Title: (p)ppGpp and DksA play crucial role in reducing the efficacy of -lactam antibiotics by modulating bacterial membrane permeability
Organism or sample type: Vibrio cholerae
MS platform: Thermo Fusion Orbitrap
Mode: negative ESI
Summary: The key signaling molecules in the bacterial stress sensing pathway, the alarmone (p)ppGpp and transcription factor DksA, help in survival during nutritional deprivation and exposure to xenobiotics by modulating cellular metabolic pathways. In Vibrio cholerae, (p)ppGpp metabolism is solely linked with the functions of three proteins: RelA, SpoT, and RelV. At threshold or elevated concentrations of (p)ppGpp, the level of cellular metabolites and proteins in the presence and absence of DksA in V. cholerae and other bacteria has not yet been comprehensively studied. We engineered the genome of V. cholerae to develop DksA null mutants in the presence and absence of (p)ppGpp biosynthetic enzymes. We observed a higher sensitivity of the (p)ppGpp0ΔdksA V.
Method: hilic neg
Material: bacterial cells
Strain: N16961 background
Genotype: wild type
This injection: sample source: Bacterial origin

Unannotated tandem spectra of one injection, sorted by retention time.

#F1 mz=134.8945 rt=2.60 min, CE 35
92.0250:100 65.0142:26 134.8942:15 66.0094:9 99.9254:7

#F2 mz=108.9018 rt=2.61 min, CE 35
68.0664:100 88.5929:98 58.5345:90 50.2061:89 95.1268:88 84.9238:86

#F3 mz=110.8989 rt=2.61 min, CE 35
72.5874:100 69.1509:95 100.8946:94 79.0331:93 56.1232:89 55.6186:88 81.7607:82 81.4272:81

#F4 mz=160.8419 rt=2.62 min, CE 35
160.8417:100 116.9279:25 106.9259:17 99.0081:16 88.0236:15 107.9649:15

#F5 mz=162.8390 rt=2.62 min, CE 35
89.0240:100 162.8384:39 61.9879:10 155.0739:7 60.0802:7

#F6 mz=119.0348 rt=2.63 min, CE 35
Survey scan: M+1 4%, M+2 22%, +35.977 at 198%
59.0135:100

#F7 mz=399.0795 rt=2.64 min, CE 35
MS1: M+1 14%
111.0196:100 155.0094:44

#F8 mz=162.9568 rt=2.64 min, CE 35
89.0240:100 61.9879:12 52.9955:8 76.9752:8 82.9625:7

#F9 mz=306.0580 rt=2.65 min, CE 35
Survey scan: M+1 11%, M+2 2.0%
61.9880:100 94.9245:6

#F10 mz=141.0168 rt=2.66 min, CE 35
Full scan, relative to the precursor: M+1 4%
59.0135:100

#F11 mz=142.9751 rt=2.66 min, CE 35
59.0135:100

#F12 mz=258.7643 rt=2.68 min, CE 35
110.8986:100 108.9014:99 149.9955:22 149.9887:19 150.0099:17 94.0059:16 149.9747:15 222.8428:15 150.0029:15 134.0833:13

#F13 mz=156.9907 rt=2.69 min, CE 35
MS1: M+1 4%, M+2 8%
59.0135:100

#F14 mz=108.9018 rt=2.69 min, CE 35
68.9552:100 80.1895:94 68.6211:90 55.9012:89

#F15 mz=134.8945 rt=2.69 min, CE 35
92.0250:100 65.0142:27 66.0094:9 134.8941:6

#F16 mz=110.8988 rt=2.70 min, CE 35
92.0238:100 56.9556:92 69.0518:89

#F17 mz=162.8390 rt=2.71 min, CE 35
89.0240:100 162.8385:77 119.0358:27 158.2145:18

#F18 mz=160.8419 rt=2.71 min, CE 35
160.8417:100 59.0133:49 150.0123:37 149.9983:36 71.0133:34 150.0052:30 150.0192:30 149.9705:27 50.9619:24 119.1280:23

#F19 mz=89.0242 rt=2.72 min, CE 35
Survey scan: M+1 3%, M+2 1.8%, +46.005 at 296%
89.0240:100 53.5839:4 61.6991:4 52.1134:4

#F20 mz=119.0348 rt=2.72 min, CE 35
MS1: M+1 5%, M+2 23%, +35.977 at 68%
59.0135:100

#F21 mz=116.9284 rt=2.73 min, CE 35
99.9253:100 116.9281:73 59.0133:25 75.0083:12 73.0289:8

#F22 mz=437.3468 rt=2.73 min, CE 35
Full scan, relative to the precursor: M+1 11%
59.0135:100 60.0167:7 110.8986:5 292.0179:4

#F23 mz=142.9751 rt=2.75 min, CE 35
59.0135:100

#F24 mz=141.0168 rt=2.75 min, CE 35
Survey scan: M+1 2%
59.0135:100

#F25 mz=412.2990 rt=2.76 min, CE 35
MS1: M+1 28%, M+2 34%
110.8985:100 252.1294:79 116.9280:76 356.4094:68 74.9415:68 368.7160:66 263.0994:62 260.7875:62 167.0565:57

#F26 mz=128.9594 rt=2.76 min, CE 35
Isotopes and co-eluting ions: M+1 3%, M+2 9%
51.3132:100 72.2344:99 56.8849:94 78.4557:93 116.8587:89 68.4907:86

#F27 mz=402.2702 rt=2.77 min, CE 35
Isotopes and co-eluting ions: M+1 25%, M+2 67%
135.0305:100 110.9618:47 162.9799:46 293.8228:44 249.1157:41 179.0083:39 185.9793:39 59.0823:39 217.8362:37

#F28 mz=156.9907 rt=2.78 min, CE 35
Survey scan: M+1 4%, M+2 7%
59.0135:100

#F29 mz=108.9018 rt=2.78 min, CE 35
71.2657:100 70.2414:99 72.6699:95 65.4392:93 71.8750:92 88.9163:83 52.5417:77

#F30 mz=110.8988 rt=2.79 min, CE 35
62.1154:100 103.5931:98 59.2772:96 55.6203:93 54.0390:87 63.3017:83 81.2147:80 56.2263:80 87.0198:80

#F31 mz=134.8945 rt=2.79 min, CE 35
92.0250:100 134.8942:32 65.0142:25 99.9254:12 66.0094:8

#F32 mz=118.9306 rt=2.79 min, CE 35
59.0135:100

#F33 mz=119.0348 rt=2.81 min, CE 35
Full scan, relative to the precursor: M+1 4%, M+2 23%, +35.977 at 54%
59.0135:100

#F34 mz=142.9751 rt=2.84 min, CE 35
59.0135:100

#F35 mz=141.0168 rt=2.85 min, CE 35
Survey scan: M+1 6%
59.0135:100

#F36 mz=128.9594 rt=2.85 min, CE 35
114.8314:100 58.1016:99 104.7885:98 82.4096:97 79.5639:89 53.0874:84

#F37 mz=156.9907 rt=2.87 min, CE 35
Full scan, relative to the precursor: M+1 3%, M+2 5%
59.0135:100

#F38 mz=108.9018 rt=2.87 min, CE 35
67.1784:100 107.2866:95 61.6169:92 99.3213:90 106.7619:84

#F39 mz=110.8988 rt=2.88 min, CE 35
65.4636:100 99.5412:100 60.8013:99 67.7316:99 58.0680:95

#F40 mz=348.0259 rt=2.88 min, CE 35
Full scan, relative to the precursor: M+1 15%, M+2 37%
274.0927:100 89.0242:77 217.8538:11 165.8144:11 150.8438:10

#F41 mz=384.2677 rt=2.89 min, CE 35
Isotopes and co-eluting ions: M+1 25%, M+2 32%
108.9014:100 118.9302:100 274.0930:62 149.9909:56 58.0696:51 149.9784:50 78.8919:48 71.0135:45 54.0581:42 59.0134:41

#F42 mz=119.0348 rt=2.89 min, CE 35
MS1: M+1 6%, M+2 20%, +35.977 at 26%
59.0135:100

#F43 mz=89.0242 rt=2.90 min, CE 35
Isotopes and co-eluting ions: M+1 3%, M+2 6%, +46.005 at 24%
89.0240:100 80.5112:13 86.8931:12 53.4160:12 80.0886:12 73.5806:11 70.2728:11 86.6348:11 65.4809:10

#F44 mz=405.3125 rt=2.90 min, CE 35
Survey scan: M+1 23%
59.0133:100 319.9951:36 108.9016:34 187.0681:29

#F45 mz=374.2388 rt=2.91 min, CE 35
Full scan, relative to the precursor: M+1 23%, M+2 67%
59.0134:100 108.9014:97 118.9303:79 255.0881:54 111.0194:41 334.7941:39 168.8933:37 77.9694:35 73.9106:33

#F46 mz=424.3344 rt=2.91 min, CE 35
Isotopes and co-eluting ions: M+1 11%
59.0135:100 60.0168:14 61.0176:11 108.9015:4 110.8984:4

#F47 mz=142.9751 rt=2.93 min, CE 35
59.0135:100

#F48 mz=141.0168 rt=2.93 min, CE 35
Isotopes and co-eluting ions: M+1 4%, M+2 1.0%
59.0135:100

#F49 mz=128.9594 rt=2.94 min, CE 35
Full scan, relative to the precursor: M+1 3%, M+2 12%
122.7984:100 127.2928:100 61.5890:99 51.0410:98 73.8643:90 51.7388:89 51.0121:86 65.8941:83

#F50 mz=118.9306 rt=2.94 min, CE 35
59.0135:100

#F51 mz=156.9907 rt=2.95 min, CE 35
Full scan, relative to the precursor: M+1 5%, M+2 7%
59.0135:100

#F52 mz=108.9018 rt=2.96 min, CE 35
82.4685:100 55.7472:87 71.3463:85 73.1750:80 60.9567:78 63.8965:76 76.5740:75 76.7751:71

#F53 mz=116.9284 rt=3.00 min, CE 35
99.9254:100 116.9281:70 59.0134:34 74.0242:32

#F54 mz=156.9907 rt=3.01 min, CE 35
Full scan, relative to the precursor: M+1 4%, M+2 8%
59.0135:100

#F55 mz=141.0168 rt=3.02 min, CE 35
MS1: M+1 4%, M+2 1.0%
59.0135:100

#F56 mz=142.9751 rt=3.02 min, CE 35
59.0135:100

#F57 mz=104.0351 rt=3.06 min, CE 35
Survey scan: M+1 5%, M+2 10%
63.8033:100 72.8012:98 75.0235:94 63.2274:93 101.8759:92 51.2777:90 102.1708:89 56.3214:87

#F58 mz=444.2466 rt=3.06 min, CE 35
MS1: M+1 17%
444.2453:100 400.2182:47 149.9989:44 146.0454:43 149.9825:42 149.9740:39 110.8979:35 95.0841:30 348.3443:29 198.9207:29

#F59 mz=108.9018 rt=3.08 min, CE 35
60.4007:100 77.9706:89 57.3523:87 66.8187:85 72.4452:81

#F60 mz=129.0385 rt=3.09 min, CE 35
76.3365:100 81.7832:89 85.7971:89 89.3822:87 85.4314:87 73.0963:86 82.4576:85 123.8790:85 63.0214:83 104.4753:80

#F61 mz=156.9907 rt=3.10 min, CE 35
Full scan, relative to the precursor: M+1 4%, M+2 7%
59.0135:100

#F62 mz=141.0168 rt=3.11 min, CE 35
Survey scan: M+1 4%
59.0135:100

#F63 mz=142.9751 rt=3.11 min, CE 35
59.0135:100

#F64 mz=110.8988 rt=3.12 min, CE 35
67.0298:100 58.0583:12

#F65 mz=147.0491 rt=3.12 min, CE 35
61.9881:100 58.0140:22 79.0712:22 71.9434:17

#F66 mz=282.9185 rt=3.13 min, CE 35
208.9854:100 151.0258:67 99.0445:42 164.9952:41 61.9878:25 108.9014:24 183.0056:17 110.8988:16 83.0592:12 194.8453:11

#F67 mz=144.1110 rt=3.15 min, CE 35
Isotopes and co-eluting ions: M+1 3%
144.1109:100 82.0294:59 130.9837:39

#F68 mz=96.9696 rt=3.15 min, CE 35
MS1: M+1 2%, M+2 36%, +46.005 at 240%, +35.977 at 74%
60.9928:100 66.2057:20 69.1467:17 80.3766:16 88.0555:15

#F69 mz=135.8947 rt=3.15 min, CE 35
61.9880:100 135.8944:55 100.9253:23 99.9252:22 71.8993:10

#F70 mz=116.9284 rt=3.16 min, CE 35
99.9254:100 116.9281:61 59.0134:18 60.0092:4

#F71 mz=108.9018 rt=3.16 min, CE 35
72.2768:100 68.8313:100 86.0980:92 95.8162:90 55.2329:89 101.3114:88 84.4279:84 70.0170:84 72.1469:84 63.1705:76

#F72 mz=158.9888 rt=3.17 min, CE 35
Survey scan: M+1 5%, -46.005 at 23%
59.0135:100 61.0176:6

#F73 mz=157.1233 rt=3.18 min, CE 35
59.0135:100

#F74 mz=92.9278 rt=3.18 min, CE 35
65.0140:100 59.0134:85 72.6953:61 64.0063:46 54.7930:44 71.2171:43 66.2030:43 80.1178:43

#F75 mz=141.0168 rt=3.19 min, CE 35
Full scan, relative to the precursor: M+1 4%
59.0135:100

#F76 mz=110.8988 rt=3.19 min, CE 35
67.0298:100 83.6118:17 56.5525:16

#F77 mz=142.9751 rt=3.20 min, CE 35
59.0135:100

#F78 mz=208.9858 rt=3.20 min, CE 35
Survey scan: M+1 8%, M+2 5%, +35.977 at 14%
61.9879:100 80.9648:71 182.0056:71 136.1784:69 108.9013:67 124.9569:64 136.1385:61 96.1280:58 108.1428:58

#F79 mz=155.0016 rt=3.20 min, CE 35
59.0135:100 111.0196:28

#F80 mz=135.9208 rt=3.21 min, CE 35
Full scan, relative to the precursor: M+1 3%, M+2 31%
61.9880:100 99.9250:12 58.8949:10

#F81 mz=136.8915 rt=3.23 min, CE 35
136.8912:100 99.9253:42 93.0341:21 59.0134:17 93.0453:16 61.9879:14 78.9918:12 123.1093:12

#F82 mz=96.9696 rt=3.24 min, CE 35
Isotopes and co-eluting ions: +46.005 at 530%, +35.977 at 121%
60.9926:100 85.3076:36 51.5832:34 94.5419:34 67.2968:33 60.6043:30

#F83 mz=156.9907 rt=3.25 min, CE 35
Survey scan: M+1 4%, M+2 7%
59.0135:100

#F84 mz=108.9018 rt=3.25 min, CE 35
51.0192:100 62.4499:83 60.0553:80 64.1712:79 51.5410:78 52.8760:78 70.9613:76 60.2664:75 66.2900:72

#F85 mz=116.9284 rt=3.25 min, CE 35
99.9254:100 116.9281:80 59.0133:12

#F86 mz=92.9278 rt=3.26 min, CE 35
65.0140:100 51.1989:49 67.7838:48 63.2052:46 72.4849:45 59.0131:45 53.1244:44 65.5091:44 56.7575:41 59.8624:40

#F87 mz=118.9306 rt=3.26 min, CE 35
59.0135:100

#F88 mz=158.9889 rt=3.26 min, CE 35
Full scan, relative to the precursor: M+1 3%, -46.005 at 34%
59.0135:100 61.0175:6 116.9279:4

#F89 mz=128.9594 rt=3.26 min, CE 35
88.8076:100 56.5092:98 62.0334:97

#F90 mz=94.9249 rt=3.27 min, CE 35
88.1993:100 80.0793:98 80.8191:92

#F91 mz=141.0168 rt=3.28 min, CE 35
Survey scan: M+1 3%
59.0135:100

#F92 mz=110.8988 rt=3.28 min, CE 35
67.0297:100 68.0141:31 67.1957:27 81.4041:26 85.3915:26 69.5038:25 57.6394:22

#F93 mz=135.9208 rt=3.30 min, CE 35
61.9880:100 100.9252:25 69.0599:20 61.9895:18 78.0415:17 89.1074:15 87.0212:15

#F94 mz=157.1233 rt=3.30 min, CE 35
59.0135:100

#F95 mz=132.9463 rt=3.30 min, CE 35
59.0133:100 66.1753:27 90.3084:27 57.1588:26 124.4017:26 60.6453:25 93.6641:24 121.8277:23 68.7975:23

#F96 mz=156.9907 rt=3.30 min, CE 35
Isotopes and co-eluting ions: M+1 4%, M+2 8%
59.0135:100

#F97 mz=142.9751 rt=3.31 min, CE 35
59.0135:100

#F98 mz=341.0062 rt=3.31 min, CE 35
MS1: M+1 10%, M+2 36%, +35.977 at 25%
135.0308:100 267.0731:84 108.9013:6

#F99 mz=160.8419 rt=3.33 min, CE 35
160.8415:100 116.9279:41 59.0135:40 58.6574:28 159.2751:25 125.6751:25 72.1344:23 79.3688:23

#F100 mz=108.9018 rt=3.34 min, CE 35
103.6891:100 62.3034:99 100.2171:95 98.0039:84

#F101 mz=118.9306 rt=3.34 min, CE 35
59.0135:100

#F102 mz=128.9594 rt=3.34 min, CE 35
80.3177:100 124.6762:90 78.6355:89 75.4279:83

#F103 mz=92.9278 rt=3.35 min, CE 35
59.0134:100 78.3682:64 53.1808:63 66.2015:63 58.0908:55 70.2791:54

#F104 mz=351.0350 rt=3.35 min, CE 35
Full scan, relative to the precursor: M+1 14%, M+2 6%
135.0308:100 267.0732:88 108.9013:8

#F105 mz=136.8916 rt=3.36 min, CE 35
136.8912:100 99.9252:46 61.9880:23 93.0342:20

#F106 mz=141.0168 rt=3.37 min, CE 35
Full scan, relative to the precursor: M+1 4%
59.0135:100

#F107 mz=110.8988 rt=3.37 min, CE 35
94.0462:100 78.9480:90 68.0955:83 68.9564:80 69.0761:79

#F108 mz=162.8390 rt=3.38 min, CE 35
162.8387:100 61.9878:67 99.0945:30 77.9912:30 62.0220:28 83.8942:25

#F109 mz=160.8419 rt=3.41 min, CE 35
160.8418:100 124.5176:33 131.3271:31 94.1357:29 67.5424:29 53.6713:27 51.1580:27

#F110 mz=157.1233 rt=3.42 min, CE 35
59.0135:100

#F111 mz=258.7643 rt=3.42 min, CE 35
108.9016:100 110.8986:83 150.0020:20 150.0082:16 147.8999:13 122.8786:13 100.9382:13 74.0069:12 74.8754:12

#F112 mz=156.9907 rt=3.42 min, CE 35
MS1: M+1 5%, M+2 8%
59.0135:100

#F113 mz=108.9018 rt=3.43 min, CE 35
83.9935:100 108.9013:99 78.6339:98 93.2015:95 53.1065:92 82.2654:87 67.8332:82 80.7256:81 81.1554:79 82.0834:78

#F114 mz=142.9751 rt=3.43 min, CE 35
59.0135:100

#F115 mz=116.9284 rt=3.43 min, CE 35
99.9254:100 116.9281:69 59.0133:20 53.5614:5 64.4886:5 71.8217:5

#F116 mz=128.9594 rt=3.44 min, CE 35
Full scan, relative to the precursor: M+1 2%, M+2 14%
124.6896:100 72.2175:95 80.0355:90 53.9712:90 52.1682:83

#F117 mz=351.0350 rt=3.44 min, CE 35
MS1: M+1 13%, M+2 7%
135.0308:100 267.0731:79 108.9015:6

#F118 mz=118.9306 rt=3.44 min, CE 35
59.0135:100
